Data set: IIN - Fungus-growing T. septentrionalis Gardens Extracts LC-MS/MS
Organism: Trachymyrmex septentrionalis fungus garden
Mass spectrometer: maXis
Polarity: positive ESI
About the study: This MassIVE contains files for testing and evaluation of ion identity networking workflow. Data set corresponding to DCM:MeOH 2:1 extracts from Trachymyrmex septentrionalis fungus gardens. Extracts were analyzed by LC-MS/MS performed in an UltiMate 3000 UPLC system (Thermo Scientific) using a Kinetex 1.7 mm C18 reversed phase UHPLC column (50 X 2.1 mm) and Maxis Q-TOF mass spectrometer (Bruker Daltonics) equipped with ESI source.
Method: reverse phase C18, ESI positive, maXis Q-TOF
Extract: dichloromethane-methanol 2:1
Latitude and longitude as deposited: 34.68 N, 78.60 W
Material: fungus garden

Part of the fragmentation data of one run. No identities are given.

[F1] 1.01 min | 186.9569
Product m/z,RelativeIntensity
118.942,1000
116.971,704
97.973,536
100.936,450
113.962,446
136.954,391
128.952,327
117.936,268
105.935,248
118.969,239
135.951,210
181.955,196
96.956,176
153.960,160
116.938,153
129.963,151
119.972,141
114.968,138
155.971,135
137.961,118
126.958,117
159.978,114
101.932,111
102.960,109
127.973,109
116.912,107
124.971,105
145.933,101

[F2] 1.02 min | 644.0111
Product m/z,RelativeIntensity
644.009,1000
399.750,191
602.034,180
602.968,154
604.041,140
518.003,131
448.014,122
540.000,118
603.017,118
552.763,115
501.992,96
582.015,94
468.822,91
492.747,83
479.966,82
223.036,76
601.934,76
476.956,72
496.897,68
639.993,63
352.016,59
601.531,58
521.979,49
471.986,47
493.427,43
569.459,43
602.798,39

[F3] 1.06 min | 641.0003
Product m/z,RelativeIntensity
602.022,1000
603.019,221
319.989,172
637.991,166
205.956,164
538.054,161
583.033,155
600.446,145
512.705,143
582.036,139
518.008,135
621.000,129
600.961,127
353.004,123
298.991,115
623.050,115
602.219,104
460.814,88
395.026,84
582.002,82
622.042,82
571.242,76
577.978,70
394.003,63
619.935,59

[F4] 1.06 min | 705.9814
Product m/z,RelativeIntensity
644.017,1000
602.055,621
602.011,422
645.027,371
644.056,339
685.993,308
582.023,305
209.030,302
377.142,302
685.963,302
657.998,282
518.975,276
462.978,250
644.992,247
539.997,238
555.900,215
530.009,213
249.189,195
603.813,193
617.959,193
659.985,187
698.024,187
449.252,181
638.923,172
517.947,169
603.074,167
641.933,167
373.966,138

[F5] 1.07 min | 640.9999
Product m/z,RelativeIntensity
602.018,1000
640.999,213
518.055,206
603.020,204
602.145,192
455.985,183
522.741,157
281.940,136
497.964,132
582.021,125
475.988,106
351.901,102
548.798,102
478.972,94
540.003,94
323.841,81
364.894,79
492.871,70
470.713,68
426.224,62

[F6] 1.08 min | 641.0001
Product m/z,RelativeIntensity
602.020,1000
603.028,127
156.100,126
456.003,122
601.038,110
478.022,106
540.004,103
446.870,102
426.947,101
499.113,101
329.016,96
601.203,96
469.773,93
529.720,89
599.952,84
538.018,82
582.031,82
602.984,82
604.060,82
251.090,80
457.980,80
412.878,78
499.903,77
586.083,76
470.697,72
637.972,72
471.294,70
604.014,68

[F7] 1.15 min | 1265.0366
Product m/z,RelativeIntensity
644.014,1000
645.035,110
838.802,106
326.103,100
544.926,96
644.978,91
1080.250,91
647.033,77
1045.671,77
199.057,74
622.014,70
896.855,66
909.479,65
850.575,60
487.775,55
1104.362,55
983.675,52
607.030,51
935.173,49
742.670,47
587.651,46
646.591,44
495.664,41
623.967,41

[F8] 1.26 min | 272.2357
Product m/z,RelativeIntensity
100.113,1000
209.167,669
227.176,628
101.113,141
228.181,96
210.166,88
110.065,47
182.151,43
174.900,38
117.142,38
230.015,21

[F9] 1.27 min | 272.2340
Product m/z,RelativeIntensity
100.115,1000
227.179,940
209.168,811
101.119,175
228.190,103
182.152,58
196.079,29

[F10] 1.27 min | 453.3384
Product m/z,RelativeIntensity
227.177,1000
209.168,469
228.191,261
100.113,139
210.175,136
153.071,133
249.156,131
228.167,127
408.220,116
365.237,109
281.883,100
216.919,94
333.110,94
244.942,91
323.074,77
343.050,75
227.213,73

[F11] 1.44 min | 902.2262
Product m/z,RelativeIntensity
644.020,1000
281.210,425
283.105,290
622.033,210
519.402,202
645.056,179
518.784,173
254.127,159
711.936,147
887.585,145
609.064,141
279.213,139
794.781,117
441.867,113
815.876,111
602.046,101
796.960,101
486.988,97
575.048,91
602.007,83
669.237,69
564.971,62
859.131,62
705.874,52

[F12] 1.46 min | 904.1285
Product m/z,RelativeIntensity
644.012,1000
281.212,275
645.015,198
671.927,127
627.030,124
527.990,116
704.858,114
284.993,111
490.746,108
240.104,107
282.222,106
284.120,94
745.158,94
757.952,91
281.136,87
603.121,86
478.791,80
644.982,80
643.932,76
861.967,76
283.107,74
632.616,73
519.041,71
647.929,67
728.154,57
622.007,56
695.944,56
762.854,53

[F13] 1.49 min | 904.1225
Product m/z,RelativeIntensity
644.013,1000
281.210,176
510.394,175
279.237,156
645.009,111
779.009,111
595.901,110
164.925,99
283.110,89
838.684,82
586.999,76
715.079,76
241.090,74
222.888,73
544.852,73
644.103,72
695.958,72
705.990,72
440.867,68
281.179,62
602.045,61
521.072,60
747.091,56
777.988,56
283.974,50
661.637,45
710.747,45
737.012,44

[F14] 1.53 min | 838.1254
Product m/z,RelativeIntensity
622.029,1000
217.098,260
644.012,151
623.030,95
695.992,77
218.103,76
624.030,70
171.947,57
261.069,57
144.079,50
219.108,47
459.106,46
493.999,42
621.487,40
252.882,38
145.092,36
621.917,31
174.108,30
185.973,30
558.884,30
621.957,30
431.896,29
213.011,28
645.018,22
764.191,21

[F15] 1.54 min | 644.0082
Product m/z,RelativeIntensity
644.011,1000
602.023,627
393.991,171
309.942,163
517.701,120
639.966,119
637.961,114
391.966,113
167.930,109
603.052,109
619.948,103
381.184,101
294.280,100
617.951,100
475.983,96
455.959,91
456.975,91
211.049,90
274.947,90
540.018,90
264.130,86
622.031,86
245.939,85
591.954,85
394.984,83
563.167,82
327.928,73
499.822,73

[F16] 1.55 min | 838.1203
Product m/z,RelativeIntensity
622.033,1000
217.101,137
144.084,108
623.040,57
644.043,55
643.975,49
540.002,42
624.148,39
354.927,33
217.128,31
624.017,31
553.708,29
604.828,28
646.025,28
693.343,28
217.055,26
704.326,26
534.901,25
306.793,25
793.090,23
660.999,21
478.000,20

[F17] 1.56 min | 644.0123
Product m/z,RelativeIntensity
644.008,1000
602.026,938
641.478,277
352.970,208
358.987,198
558.057,190
455.988,188
457.988,166
371.961,160
624.003,160
538.011,151
542.028,143
386.779,131
531.956,131
349.115,123
521.014,121
270.016,119
601.956,119
360.878,117
475.766,117
376.802,113
518.019,109
294.941,105
437.998,105
639.942,103
147.006,101
333.050,101
291.931,99

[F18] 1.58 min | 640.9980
Product m/z,RelativeIntensity
602.030,1000
641.003,164
477.970,154
603.035,132
519.035,95
460.979,87
518.028,81
415.965,74
539.993,73
553.930,70
562.410,66
501.203,65
601.664,65
582.001,64
433.058,62
413.981,60
505.215,54
601.934,54
381.932,53
519.993,52
562.008,50
374.034,48
533.116,44
188.909,39
572.588,28

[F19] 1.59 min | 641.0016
Product m/z,RelativeIntensity
602.014,1000
641.005,274
518.015,221
603.013,159
329.995,157
370.219,154
540.026,123
406.884,122
448.831,111
528.978,111
569.097,107
314.971,103
455.984,103
602.197,101
517.978,99
542.001,98
538.006,91
424.948,88
604.634,75
311.120,70
621.956,67
581.996,66
599.961,59
460.000,43
603.656,43
601.899,42

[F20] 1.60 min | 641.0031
Product m/z,RelativeIntensity
602.035,1000
603.023,259
602.089,183
519.951,126
415.970,106
582.010,91
619.894,78
583.014,72
274.948,70
603.989,70
562.028,68
557.038,65
625.363,64
477.970,62
599.986,60
604.031,59
620.974,58
539.943,48
540.010,43
417.303,32

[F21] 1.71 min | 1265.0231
Product m/z,RelativeIntensity
644.025,1000
645.013,312
588.052,213
1159.923,127
645.992,125
767.499,119
924.652,105
440.129,103
625.355,97
582.107,95
547.005,86
622.005,84
1190.914,81
445.199,77
524.958,70
644.950,70
570.980,68
599.075,64
977.747,64
568.762,62

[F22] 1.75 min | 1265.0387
Product m/z,RelativeIntensity
644.025,1000
567.441,175
396.777,119
596.713,117
266.074,115
646.029,107
444.772,101
1014.075,97
1014.874,86
886.549,75
749.766,71
1056.121,67
269.045,65
771.816,62
645.028,60
1031.374,58
1076.737,57
644.954,55
655.643,54
732.884,54
644.991,52
645.224,50

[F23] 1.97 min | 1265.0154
Product m/z,RelativeIntensity
644.010,1000
645.010,298
467.783,136
663.025,101
738.933,98
622.033,86
544.626,84
623.026,84
1160.827,82
643.946,80
1034.355,77
1137.575,68
705.987,65
562.696,59
1218.010,52
584.997,49
1210.775,49
1040.404,45

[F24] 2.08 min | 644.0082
Product m/z,RelativeIntensity
644.015,1000
602.025,716
601.976,239
330.148,148
147.938,144
366.724,144
365.955,137
604.032,133
457.993,132
602.079,132
639.950,130
518.015,124
395.981,105
269.983,100
455.952,100
506.018,100
602.999,100
540.028,99
360.997,94
351.930,93
187.054,91
305.784,89
210.953,83
493.807,82
639.899,82
537.958,77
484.888,61
444.693,60

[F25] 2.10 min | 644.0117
Product m/z,RelativeIntensity
602.021,1000
644.014,547
582.020,145
542.025,117
477.888,88
619.937,85
622.047,83
538.000,80
604.008,80
603.024,78
503.506,74
457.958,67
511.697,67
412.963,63
506.988,62
439.972,61
518.958,61
521.998,61
313.003,59
461.709,58
563.068,58
539.973,57
518.027,56
332.931,55
456.896,55
331.938,54
584.192,54
600.979,54

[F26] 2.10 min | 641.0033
Product m/z,RelativeIntensity
602.017,1000
603.027,323
328.122,215
637.986,157
542.004,139
359.102,132
540.014,101
604.024,92
395.965,90
519.983,90
455.984,89
373.026,87
537.917,83
342.676,76
435.933,73
289.977,70
331.218,68
486.955,59
633.893,58
519.887,49
280.965,41
622.007,41
581.983,39

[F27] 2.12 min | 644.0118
Product m/z,RelativeIntensity
602.024,1000
582.013,353
644.008,230
603.022,168
562.029,159
517.996,157
455.997,147
639.976,145
393.961,137
622.006,135
619.954,132
637.993,116
601.957,106
539.989,104
520.007,89
579.939,84
599.986,84
522.010,81
617.955,78
331.955,77
583.021,75
309.939,72
538.003,70
254.925,68
290.941,67
541.999,67
229.928,66
311.934,65

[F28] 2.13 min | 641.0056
Product m/z,RelativeIntensity
602.026,1000
601.972,458
198.004,235
478.032,182
603.052,177
191.958,167
260.932,167
436.014,157
406.899,155
538.002,145
387.080,131
526.822,131
359.262,123
374.924,116
393.958,114
602.148,109
288.926,107
560.699,99
604.837,97
519.990,87
534.913,80
379.690,73

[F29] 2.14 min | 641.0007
Product m/z,RelativeIntensity
602.015,1000
393.957,129
383.969,95
472.948,94
582.037,92
311.009,91
603.044,91
631.003,86
602.959,85
543.026,79
622.003,79
299.047,78
637.976,76
292.824,75
518.006,75
603.118,74
602.892,73
561.999,61
554.923,60
477.887,59
499.962,58
310.077,53
354.926,45
489.905,44
536.874,42
269.800,39
311.908,38

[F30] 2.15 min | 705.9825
Product m/z,RelativeIntensity
644.012,1000
602.028,756
705.983,638
645.021,288
206.973,161
396.966,140
603.019,135
555.936,127
646.955,127
622.008,125
603.990,120
643.931,115
400.225,112
685.973,112
475.963,107
637.979,107
677.272,107
418.795,105
646.044,105
649.060,103
436.730,95
678.012,95
455.984,91
582.008,91
622.040,90
649.966,88
659.976,88
665.965,88

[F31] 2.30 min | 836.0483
Product m/z,RelativeIntensity
215.030,1000
216.030,129
217.024,119
623.014,42
217.096,41
148.092,39
214.851,35
706.093,33
535.932,29
215.081,27
446.957,27
490.566,26
782.986,25
237.981,24
696.010,24
196.865,23
686.849,22
365.041,20
623.061,20

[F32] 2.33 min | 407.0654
Product m/z,RelativeIntensity
215.021,1000
217.016,189
220.900,98
216.016,87
228.062,81
159.952,71
323.188,65
216.043,62
393.995,55
227.107,49
376.459,46
218.014,44
281.198,44
397.165,42
324.229,40
217.113,29

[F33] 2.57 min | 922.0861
Product m/z,RelativeIntensity
301.070,1000
302.086,155
302.055,126
416.001,42
656.637,33
146.077,33
303.066,32
303.025,31
323.054,30
285.146,29
622.085,28
315.167,26
622.001,25
645.738,23
791.956,21
226.025,21
301.015,21
644.991,20
730.965,20

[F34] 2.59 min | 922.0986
Product m/z,RelativeIntensity
301.075,1000
302.073,360
303.074,165
302.036,139
304.065,115
539.945,100
862.711,91
201.799,83
495.040,78
622.013,78
556.047,76
695.557,75
213.108,70
818.988,60
146.070,59
599.027,59
497.197,54
623.037,54
545.091,51
660.890,49
707.206,46
206.893,39
587.212,37
762.773,34
595.881,33
643.966,33

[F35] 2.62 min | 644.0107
Product m/z,RelativeIntensity
602.022,1000
644.007,729
603.051,243
518.001,187
455.978,184
344.996,172
498.091,172
599.967,172
601.945,161
540.044,159
641.039,156
639.989,133
345.035,132
206.977,130
141.111,128
562.032,125
390.003,123
561.998,118
227.947,116
578.056,107
356.983,106
373.964,101
603.017,101
582.000,99
619.919,99
378.756,97
602.977,95
248.985,92

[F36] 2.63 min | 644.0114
Product m/z,RelativeIntensity
602.025,1000
644.015,932
582.008,276
98.976,161
455.965,155
519.005,148
331.009,119
266.130,115
297.986,115
602.240,115
518.007,113
401.100,112
562.002,110
603.030,110
413.998,104
542.015,98
367.967,97
426.022,97
640.986,91
326.169,89
477.990,86
429.252,82
538.021,82
449.949,79
583.392,79
477.954,76
104.080,75
125.991,75

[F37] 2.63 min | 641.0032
Product m/z,RelativeIntensity
602.031,1000
603.019,297
262.006,155
491.160,143
212.114,142
562.041,142
306.161,133
456.021,133
309.999,130
330.669,130
435.255,121
521.042,118
569.393,112
364.013,107
359.050,104
540.034,102
339.991,101
519.866,98
541.956,98
559.111,98
465.165,95
622.059,95
393.931,93
449.150,92
239.103,87
580.148,84
504.765,83
454.012,80

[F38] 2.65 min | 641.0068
Product m/z,RelativeIntensity
602.027,1000
640.998,480
328.171,112
603.025,111
300.107,94
311.000,91
538.034,74
327.162,69
434.950,67
298.217,66
289.979,64
519.989,64
600.890,62
582.018,61
609.768,61
637.971,61
561.997,58
601.898,58
353.015,56
393.956,56
637.871,55
293.191,53
373.949,52
426.100,52
297.968,51
148.919,47
476.769,47
412.048,46

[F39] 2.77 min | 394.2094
Product m/z,RelativeIntensity
394.213,1000
229.156,353
204.969,246
149.022,218
310.004,200
312.940,194
183.159,179
207.118,172
325.204,172
118.970,155
283.049,144
128.060,142
245.022,138
373.777,138
362.222,108
355.955,86
348.193,84
391.714,75

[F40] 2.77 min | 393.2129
Product m/z,RelativeIntensity
393.212,1000
313.938,86
307.986,77
321.020,70
249.049,61
309.986,60
326.169,57
331.938,57
288.991,53
384.203,53
120.984,51
308.995,51
333.372,51
333.958,43
183.008,33
370.855,26

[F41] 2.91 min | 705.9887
Product m/z,RelativeIntensity
644.010,1000
645.001,259
602.014,181
685.970,128
178.071,123
308.173,119
618.014,115
365.133,110
439.065,104
622.017,104
548.825,100
622.063,100
642.763,97
703.981,95
621.996,94
619.347,87
614.072,81
281.004,79
685.925,79
581.980,76
645.048,75
518.029,73
377.787,72
461.873,72
443.082,70
601.931,70
583.060,65
582.060,62

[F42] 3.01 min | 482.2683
Product m/z,RelativeIntensity
253.055,1000
290.073,910
257.162,800
198.902,760
337.130,740
250.157,720
259.072,660
376.169,650
480.261,650
117.059,590
441.117,570
373.985,540
382.883,540
343.813,520
433.907,510
419.164,500
173.010,490
164.081,480
477.379,460
295.209,430
140.027,410
421.272,400
466.236,400

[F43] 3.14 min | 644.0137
Product m/z,RelativeIntensity
644.018,1000
602.032,781
603.028,267
639.986,245
477.984,185
400.951,177
165.024,164
458.004,160
601.954,155
485.202,150
641.011,149
487.994,140
391.990,135
208.817,134
336.781,134
368.924,130
478.974,130
455.985,125
498.061,122
619.975,122
183.003,117
373.272,117
414.014,117
435.953,114
610.228,114
617.982,114
582.015,112
478.033,110

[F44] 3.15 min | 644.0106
Product m/z,RelativeIntensity
601.995,1000
602.037,385
245.006,343
541.995,331
601.947,331
393.988,325
295.126,298
637.941,290
308.171,286
639.983,281
540.024,266
191.963,260
641.997,260
582.898,254
472.179,248
311.958,239
436.026,233
302.139,230
379.214,227
269.940,224
499.009,218
518.029,212
192.999,209
366.944,203
603.973,203
583.224,200
457.966,197
289.950,191

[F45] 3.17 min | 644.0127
Product m/z,RelativeIntensity
601.998,1000
602.027,674
601.908,246
582.034,233
320.008,210
435.993,178
502.052,158
144.106,157
145.135,155
619.966,144
128.061,142
146.122,142
191.960,135
598.063,132
311.939,130
599.903,130
456.060,125
480.005,125
619.914,119
146.981,116
561.985,116
519.014,109
600.920,109
499.903,105
204.982,103
206.962,101
583.011,101
455.921,100

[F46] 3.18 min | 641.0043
Product m/z,RelativeIntensity
602.005,1000
602.104,317
603.043,193
394.944,179
534.853,156
355.042,141
541.994,132
520.064,130
339.126,123
130.057,114
206.163,106
298.111,103
632.003,103
233.148,97
575.269,91
281.202,84
560.987,84
181.944,83
601.730,81
435.044,80
432.974,78
603.324,78
277.005,77
541.002,77
562.971,77
582.096,75
619.065,74
166.001,72

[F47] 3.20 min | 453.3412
Product m/z,RelativeIntensity
210.146,1000
435.321,809
209.165,784
100.117,435
226.184,435
182.171,325
436.324,314
326.268,253
211.146,200
326.293,186
327.268,186
182.144,172
227.167,172
336.227,164
183.144,156
336.197,150
308.283,140
417.310,133
209.124,128
337.243,124
227.204,123
228.148,123
126.083,99
98.110,97
128.077,97
127.090,92
139.092,92
111.052,82

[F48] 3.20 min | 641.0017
Product m/z,RelativeIntensity
602.038,1000
601.977,482
582.008,225
539.993,224
603.005,176
330.015,173
280.957,136
567.355,124
267.106,123
538.038,123
563.278,115
631.493,113
423.064,109
145.002,105
581.922,101
392.910,99
448.163,99
637.985,98
326.836,95
423.013,91
599.964,88
552.233,85
281.035,84
403.856,81
619.854,81
275.120,80
270.022,76
561.979,76

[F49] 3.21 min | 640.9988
Product m/z,RelativeIntensity
602.026,1000
603.036,334
641.005,247
582.018,234
242.148,174
638.060,151
512.252,148
622.008,137
98.089,133
518.000,128
563.002,127
602.220,125
620.963,124
483.004,122
441.744,113
602.113,111
442.703,110
249.961,107
584.009,107
478.023,104
585.103,104
604.073,104
639.238,101
542.011,99
581.950,96
558.030,95
333.993,90
393.958,89

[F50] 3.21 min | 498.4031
Product m/z,RelativeIntensity
453.336,1000
209.167,649
210.149,411
435.350,356
326.280,289
454.339,283
336.236,234
227.181,228
100.110,220
435.306,218
436.357,154
98.087,127
279.171,123
455.387,117
309.250,114
101.119,107
278.757,103
454.380,98
221.033,97
210.109,96
226.184,93
431.150,93
346.829,91
369.957,90
282.232,88
322.954,88
182.157,83
393.962,78

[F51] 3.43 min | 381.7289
Product m/z,RelativeIntensity
177.102,1000
133.091,971
313.205,962
207.049,601
240.113,580
163.003,567
102.074,517
218.112,500
284.135,462
253.077,450
272.120,445
289.362,416
168.876,412
277.156,403
378.949,357
177.073,340
224.832,315
359.184,307
303.108,294
332.201,282
217.090,277
208.951,269
